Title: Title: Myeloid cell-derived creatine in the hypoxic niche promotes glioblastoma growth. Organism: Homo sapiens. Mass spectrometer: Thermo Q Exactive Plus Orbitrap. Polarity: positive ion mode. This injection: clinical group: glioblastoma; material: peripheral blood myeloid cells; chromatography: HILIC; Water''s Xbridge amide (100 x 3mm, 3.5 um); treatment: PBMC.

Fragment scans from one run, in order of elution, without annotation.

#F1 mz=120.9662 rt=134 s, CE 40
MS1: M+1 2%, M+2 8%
- 102.190 (999)

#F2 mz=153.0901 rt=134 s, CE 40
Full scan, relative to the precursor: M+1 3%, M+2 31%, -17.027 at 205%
- 59.061 (999)

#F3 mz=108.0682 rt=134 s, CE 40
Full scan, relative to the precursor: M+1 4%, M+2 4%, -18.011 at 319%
- 91.528 (999)
- 96.517 (983)
- 79.582 (946)
- 59.854 (805)
- 56.722 (800)

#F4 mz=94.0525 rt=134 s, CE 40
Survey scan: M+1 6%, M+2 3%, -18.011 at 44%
- 53.629 (999)
- 62.602 (903)

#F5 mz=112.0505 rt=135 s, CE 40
- 112.051 (999)
- 59.051 (68)

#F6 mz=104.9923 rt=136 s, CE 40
- 77.607 (999)
- 81.954 (989)
- 74.706 (986)
- 102.473 (974)
- 56.531 (967)
- 100.421 (960)
- 78.337 (901)
- 71.025 (878)
- 87.629 (826)
- 79.409 (825)
- 63.090 (818)
- 63.422 (805)
- 50.444 (786)

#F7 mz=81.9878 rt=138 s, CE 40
- 55.037 (999)
- 56.039 (316)
- 54.340 (312)
- 53.197 (285)

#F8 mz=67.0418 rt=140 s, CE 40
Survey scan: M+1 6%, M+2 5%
- 67.042 (999)
- 58.549 (716)
- 57.848 (662)

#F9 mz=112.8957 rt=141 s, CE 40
- 112.896 (999)
- 93.127 (104)

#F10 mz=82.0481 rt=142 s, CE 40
- 55.037 (999)
- 54.034 (714)
- 56.239 (521)
- 75.852 (500)
- 52.489 (485)
- 60.611 (478)

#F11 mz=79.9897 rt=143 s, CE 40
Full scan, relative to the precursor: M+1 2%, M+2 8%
- 74.989 (999)
- 74.872 (982)

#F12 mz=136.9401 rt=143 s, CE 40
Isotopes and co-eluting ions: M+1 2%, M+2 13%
- 83.313 (999)
- 103.231 (963)
- 64.746 (898)
- 57.060 (891)
- 57.441 (838)
- 52.878 (821)
- 53.854 (752)

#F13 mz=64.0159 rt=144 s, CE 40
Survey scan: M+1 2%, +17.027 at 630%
- 64.018 (999)
- 55.271 (767)
- 51.834 (650)

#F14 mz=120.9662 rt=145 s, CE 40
- 89.221 (999)
- 84.759 (961)
- 100.279 (902)
- 73.434 (887)
- 71.605 (842)
- 81.382 (811)

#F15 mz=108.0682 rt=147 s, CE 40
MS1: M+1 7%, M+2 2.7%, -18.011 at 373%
- 74.166 (999)
- 80.958 (980)
- 82.312 (949)
- 50.208 (878)
- 54.847 (847)

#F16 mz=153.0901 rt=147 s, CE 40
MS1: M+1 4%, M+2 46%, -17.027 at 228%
- 59.061 (999)

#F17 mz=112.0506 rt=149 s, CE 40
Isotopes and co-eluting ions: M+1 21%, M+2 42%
- 112.051 (999)
- 95.024 (169)
- 64.030 (84)

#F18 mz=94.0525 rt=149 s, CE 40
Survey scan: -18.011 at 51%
- 52.018 (999)
- 83.499 (980)
- 55.736 (918)
- 84.305 (897)
- 55.834 (873)
- 81.576 (827)

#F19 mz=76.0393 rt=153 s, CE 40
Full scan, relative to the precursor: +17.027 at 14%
- 58.065 (999)

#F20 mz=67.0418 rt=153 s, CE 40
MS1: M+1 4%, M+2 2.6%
- 67.042 (999)
- 54.526 (594)
- 52.428 (572)
- 65.095 (531)

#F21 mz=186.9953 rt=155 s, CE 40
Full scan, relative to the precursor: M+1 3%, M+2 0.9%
- 112.895 (999)
- 88.022 (785)
- 88.522 (339)
- 66.571 (325)
- 60.443 (291)

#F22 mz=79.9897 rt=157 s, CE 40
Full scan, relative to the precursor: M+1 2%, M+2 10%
- 76.534 (999)

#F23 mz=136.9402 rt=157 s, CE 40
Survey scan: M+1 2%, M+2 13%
- 89.257 (999)
- 72.495 (836)
- 65.758 (805)
- 51.607 (798)
- 79.827 (791)
- 56.287 (766)

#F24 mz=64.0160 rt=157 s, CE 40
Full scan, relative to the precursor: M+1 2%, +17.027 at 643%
- 64.018 (999)

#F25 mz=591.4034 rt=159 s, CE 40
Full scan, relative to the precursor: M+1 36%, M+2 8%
- 59.061 (999)

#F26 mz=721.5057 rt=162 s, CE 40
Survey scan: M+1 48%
- 59.061 (999)

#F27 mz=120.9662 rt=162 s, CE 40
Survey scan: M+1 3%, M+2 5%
- 63.388 (999)
- 105.557 (930)
- 95.964 (928)
- 66.426 (925)
- 50.669 (896)
- 55.483 (878)
- 60.851 (852)

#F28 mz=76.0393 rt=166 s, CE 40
- 68.837 (999)
- 56.158 (961)
- 56.786 (943)
- 71.906 (914)
- 52.982 (835)

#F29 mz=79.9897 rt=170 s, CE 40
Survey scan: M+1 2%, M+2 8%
- 71.219 (999)
- 52.018 (922)
- 78.199 (875)

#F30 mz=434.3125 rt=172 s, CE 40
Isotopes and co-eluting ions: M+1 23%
- 59.061 (999)

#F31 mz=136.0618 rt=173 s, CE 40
- 136.062 (999)
- 119.035 (15)

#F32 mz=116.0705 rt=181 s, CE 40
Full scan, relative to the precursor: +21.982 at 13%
- 70.065 (999)
- 116.071 (298)

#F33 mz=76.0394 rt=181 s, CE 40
- 58.065 (999)
- 73.742 (338)
- 59.855 (278)
- 62.892 (266)

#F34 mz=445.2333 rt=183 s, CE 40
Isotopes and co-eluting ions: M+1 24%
- 59.061 (999)

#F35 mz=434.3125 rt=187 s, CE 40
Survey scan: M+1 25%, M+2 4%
- 59.061 (999)

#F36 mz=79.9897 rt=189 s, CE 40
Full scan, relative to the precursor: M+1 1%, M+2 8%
- 62.591 (999)
- 54.849 (899)
- 53.502 (865)
- 50.540 (839)
- 53.235 (750)

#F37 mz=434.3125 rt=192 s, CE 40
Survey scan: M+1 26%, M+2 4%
- 59.061 (999)
- 60.064 (93)

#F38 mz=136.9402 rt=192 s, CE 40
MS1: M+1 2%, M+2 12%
- 97.289 (999)
- 94.665 (961)
- 82.495 (925)
- 61.805 (842)
- 68.049 (835)
- 61.630 (764)
- 66.651 (759)

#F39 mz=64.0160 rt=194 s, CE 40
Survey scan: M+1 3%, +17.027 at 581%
- 62.046 (999)

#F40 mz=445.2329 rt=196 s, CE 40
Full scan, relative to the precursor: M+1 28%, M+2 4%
- 59.061 (999)

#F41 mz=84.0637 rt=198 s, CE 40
- 56.050 (999)
- 57.838 (316)
- 81.472 (316)
- 56.750 (286)
- 58.721 (279)
- 56.258 (279)

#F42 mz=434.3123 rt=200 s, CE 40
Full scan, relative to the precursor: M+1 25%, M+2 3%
- 59.061 (999)

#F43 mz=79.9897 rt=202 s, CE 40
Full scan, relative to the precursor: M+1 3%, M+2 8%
- 63.017 (999)
- 59.758 (792)

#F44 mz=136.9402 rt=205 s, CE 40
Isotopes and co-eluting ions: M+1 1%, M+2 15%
- 91.992 (999)
- 75.600 (732)
- 113.767 (675)
- 74.576 (638)

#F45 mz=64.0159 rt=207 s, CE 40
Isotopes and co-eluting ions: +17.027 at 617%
- 56.315 (999)
- 61.894 (981)
- 50.996 (943)
- 54.742 (928)
- 57.130 (906)
- 55.663 (901)
- 54.900 (898)
- 59.661 (897)
- 52.177 (889)
- 54.012 (889)
- 55.652 (879)
- 56.831 (879)
- 56.519 (862)
- 54.941 (860)

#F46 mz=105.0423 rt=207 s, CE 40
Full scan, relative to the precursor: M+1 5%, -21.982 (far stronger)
- 64.016 (999)
- 73.080 (453)

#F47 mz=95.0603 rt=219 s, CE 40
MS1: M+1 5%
- 54.034 (999)
- 71.812 (50)
- 56.514 (48)
- 61.643 (45)
- 52.107 (40)

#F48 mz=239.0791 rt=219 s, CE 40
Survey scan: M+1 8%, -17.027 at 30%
- 59.061 (999)

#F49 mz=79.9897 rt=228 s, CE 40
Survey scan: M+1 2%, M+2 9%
- 56.759 (999)

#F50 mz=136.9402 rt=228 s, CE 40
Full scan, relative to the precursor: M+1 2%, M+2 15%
- 78.710 (999)
- 70.520 (964)
- 83.152 (960)
- 94.917 (928)
- 83.841 (845)
- 62.727 (805)

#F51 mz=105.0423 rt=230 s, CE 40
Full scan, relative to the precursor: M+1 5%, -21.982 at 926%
- 78.444 (999)
- 64.016 (943)
- 85.189 (857)
- 61.272 (777)
- 51.586 (719)

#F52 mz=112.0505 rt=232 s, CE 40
- 112.050 (999)
- 95.023 (109)

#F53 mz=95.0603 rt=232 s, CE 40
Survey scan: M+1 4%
- 54.034 (999)
- 64.734 (57)
- 65.910 (50)
- 63.801 (49)
- 82.863 (47)
- 83.191 (45)

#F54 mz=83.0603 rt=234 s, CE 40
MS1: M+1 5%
- 56.050 (999)
- 71.449 (555)
- 55.773 (539)
- 61.128 (470)

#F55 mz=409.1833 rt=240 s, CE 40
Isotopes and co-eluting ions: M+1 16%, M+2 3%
- 409.183 (999)
- 89.060 (224)
- 399.087 (207)
- 344.795 (206)

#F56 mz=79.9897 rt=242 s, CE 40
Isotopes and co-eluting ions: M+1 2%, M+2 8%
- 56.724 (999)
- 51.596 (880)

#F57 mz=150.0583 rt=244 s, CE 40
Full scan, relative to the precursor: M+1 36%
- 56.050 (999)
- 104.053 (712)
- 133.032 (634)
- 79.015 (303)
- 125.978 (288)
- 61.011 (270)

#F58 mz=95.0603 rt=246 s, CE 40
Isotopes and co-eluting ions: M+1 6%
- 54.034 (999)
- 95.061 (56)
- 70.641 (41)
- 80.077 (41)

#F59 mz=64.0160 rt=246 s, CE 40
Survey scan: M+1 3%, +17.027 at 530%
- 58.047 (999)
- 53.239 (784)

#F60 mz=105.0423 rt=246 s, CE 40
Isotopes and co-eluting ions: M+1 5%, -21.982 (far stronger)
- 64.016 (999)
- 92.922 (750)

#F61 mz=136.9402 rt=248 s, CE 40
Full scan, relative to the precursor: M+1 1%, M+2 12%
- 79.110 (999)
- 126.614 (830)

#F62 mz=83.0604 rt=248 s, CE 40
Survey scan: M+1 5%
- 56.050 (999)
- 56.489 (486)
- 66.825 (464)
- 61.158 (376)
- 56.829 (368)
- 81.385 (360)
- 54.180 (329)

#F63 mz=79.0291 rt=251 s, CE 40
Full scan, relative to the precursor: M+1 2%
- 52.019 (999)
- 79.029 (84)

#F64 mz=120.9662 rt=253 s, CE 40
- 61.876 (999)
- 105.229 (930)
- 59.009 (833)
- 87.455 (791)
- 70.480 (778)
- 56.965 (744)

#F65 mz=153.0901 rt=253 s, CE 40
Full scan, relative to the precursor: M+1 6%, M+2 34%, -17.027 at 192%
- 59.061 (999)

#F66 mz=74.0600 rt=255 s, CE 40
- 58.065 (999)

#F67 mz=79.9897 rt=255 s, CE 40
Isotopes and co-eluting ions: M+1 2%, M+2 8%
- 69.391 (999)
- 51.258 (945)
- 64.356 (914)
- 61.331 (894)

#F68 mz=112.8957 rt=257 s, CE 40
- 113.107 (999)
- 112.896 (679)
- 113.071 (179)

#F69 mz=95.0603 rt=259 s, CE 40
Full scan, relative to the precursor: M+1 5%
- 54.034 (999)
- 95.060 (70)
- 65.725 (57)
- 52.866 (52)
- 54.719 (52)
- 93.278 (48)
- 51.118 (43)

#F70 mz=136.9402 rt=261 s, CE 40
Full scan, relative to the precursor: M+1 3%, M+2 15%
- 133.964 (999)
- 99.591 (971)
- 65.716 (858)
- 65.161 (834)

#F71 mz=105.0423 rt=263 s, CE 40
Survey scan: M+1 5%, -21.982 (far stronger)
- 64.016 (999)
- 51.324 (650)
- 65.718 (646)
- 54.499 (617)
- 66.429 (612)
- 64.452 (603)
- 50.843 (601)
- 69.085 (597)
- 52.596 (566)

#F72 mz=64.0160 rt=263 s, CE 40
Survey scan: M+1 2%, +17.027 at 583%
- 64.018 (999)
- 58.790 (828)
- 55.786 (752)

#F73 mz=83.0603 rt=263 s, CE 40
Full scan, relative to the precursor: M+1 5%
- 56.050 (999)
- 80.617 (306)
- 77.469 (302)
- 61.035 (272)
- 50.718 (244)
- 58.723 (241)
- 54.419 (234)

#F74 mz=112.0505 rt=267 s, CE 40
- 112.050 (999)
- 66.053 (93)
- 80.286 (85)
- 59.455 (81)
- 59.667 (79)
- 97.396 (78)

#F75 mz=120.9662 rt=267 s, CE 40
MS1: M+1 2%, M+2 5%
- 96.871 (999)
- 63.430 (761)
- 114.228 (755)
- 80.723 (732)

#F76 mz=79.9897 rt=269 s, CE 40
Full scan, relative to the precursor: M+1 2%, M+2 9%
- 75.355 (999)
- 74.867 (993)
- 61.443 (990)
- 78.277 (970)
- 67.601 (966)
- 60.212 (940)
- 72.511 (924)
- 66.275 (921)
- 68.514 (914)
- 70.006 (911)
- 66.666 (910)
- 55.909 (909)
- 60.478 (897)
- 72.903 (885)

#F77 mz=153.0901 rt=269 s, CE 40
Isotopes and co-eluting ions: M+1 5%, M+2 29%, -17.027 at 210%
- 59.061 (999)

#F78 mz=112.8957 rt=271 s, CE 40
- 112.896 (999)
- 77.067 (96)
- 70.065 (90)

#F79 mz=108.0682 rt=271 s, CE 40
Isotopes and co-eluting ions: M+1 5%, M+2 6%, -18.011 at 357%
- 56.167 (999)
- 56.692 (933)
- 67.064 (905)

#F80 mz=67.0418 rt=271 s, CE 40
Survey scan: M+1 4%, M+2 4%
- 67.042 (999)
- 56.004 (661)
- 64.937 (607)
- 62.794 (524)
- 57.075 (518)
- 52.858 (485)

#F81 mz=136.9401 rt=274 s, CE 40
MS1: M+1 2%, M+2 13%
- 77.415 (999)
- 104.875 (989)
- 76.129 (933)
- 81.207 (881)
- 52.112 (816)
- 84.377 (806)
- 50.321 (709)

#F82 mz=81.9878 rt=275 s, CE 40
- 55.037 (999)
- 54.034 (763)
- 65.854 (438)
- 78.878 (414)
- 69.550 (397)
- 65.718 (382)
- 66.334 (351)
- 60.518 (320)

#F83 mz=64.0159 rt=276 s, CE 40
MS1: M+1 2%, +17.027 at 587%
- 64.018 (999)
- 57.056 (683)

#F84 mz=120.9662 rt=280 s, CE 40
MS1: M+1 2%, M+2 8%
- 110.678 (999)
- 77.401 (937)
- 119.071 (905)
- 63.179 (847)
- 112.327 (834)
- 106.294 (824)
- 69.143 (791)
- 59.953 (711)

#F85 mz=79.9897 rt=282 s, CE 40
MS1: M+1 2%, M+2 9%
- 57.336 (999)
- 64.344 (999)
- 55.115 (926)
- 51.953 (919)
- 75.376 (882)
- 50.171 (858)

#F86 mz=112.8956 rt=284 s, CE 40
- 112.895 (999)
- 75.983 (108)
- 96.044 (106)

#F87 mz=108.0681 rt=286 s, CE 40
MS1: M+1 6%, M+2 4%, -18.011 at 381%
- 73.018 (999)
- 71.013 (927)

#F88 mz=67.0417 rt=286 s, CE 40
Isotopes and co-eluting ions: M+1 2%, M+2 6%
- 67.042 (999)
- 60.221 (410)
- 55.812 (403)
- 53.360 (396)
- 56.352 (378)

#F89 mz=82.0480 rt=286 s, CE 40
- 55.037 (999)
- 80.191 (303)
- 82.048 (271)
- 50.466 (256)
- 57.417 (252)
- 60.693 (241)

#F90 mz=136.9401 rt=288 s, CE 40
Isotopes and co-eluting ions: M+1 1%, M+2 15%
- 70.957 (999)
- 66.471 (932)

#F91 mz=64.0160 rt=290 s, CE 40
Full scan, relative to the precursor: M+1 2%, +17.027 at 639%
- 53.747 (999)
- 53.902 (988)
- 57.376 (977)
- 59.447 (937)
